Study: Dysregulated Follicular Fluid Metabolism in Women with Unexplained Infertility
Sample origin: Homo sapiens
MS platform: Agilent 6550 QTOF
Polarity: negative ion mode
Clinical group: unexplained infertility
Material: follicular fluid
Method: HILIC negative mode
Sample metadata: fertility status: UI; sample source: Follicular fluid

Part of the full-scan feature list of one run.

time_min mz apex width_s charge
16.23 127.0399 5.1e2 26 -
16.23 347.0888 4.8e2 34 -
16.23 285.0411 4.8e2 13 -
16.23 276.0501 4.6e2 38 -
16.23 416.1276 4.0e2 21 -
16.25 170.8336 1.2e3 16 -
16.25 215.0322 1.1e3 51 -
16.25 220.9866 1.1e3 17 -
16.25 159.0919 1.0e3 20 -
16.25 133.0149 1.0e3 46 -
16.25 311.9061 9.1e2 18 -
16.25 169.0121 8.8e2 54 -
16.25 132.9953 8.6e2 46 -
16.25 158.9880 8.1e2 25 -
16.25 373.0831 7.7e2 36 -
16.25 419.0591 7.7e2 23 -
16.25 346.8787 7.5e2 51 -
16.25 383.0118 7.1e2 27 -
16.25 369.0348 6.8e2 14 -
16.25 390.9973 6.7e2 33 -
16.25 194.9844 6.7e2 26 -
16.25 269.9014 6.7e2 35 -
16.25 195.0327 6.7e2 30 -
16.25 293.1760 6.6e2 65 -
16.25 176.9969 6.6e2 12 -
16.25 164.9969 6.2e2 46 -
16.25 122.9757 5.9e2 17 -
16.25 393.0086 5.1e2 9 -
16.25 406.9955 3.5e2 23 -
16.27 274.0517 1.2e3 44 -
16.27 297.1543 1.2e3 23 -
16.27 162.0194 9.8e2 100 -
16.27 152.9946 9.7e2 38 -
16.27 343.9950 9.6e2 51 -
16.27 298.9921 9.6e2 21 -
16.27 199.0872 8.8e2 16 -
16.27 305.0486 8.4e2 17 -
16.27 188.9691 8.1e2 75 -
16.27 318.8887 7.7e2 62 -
16.27 113.0241 7.0e2 90 -
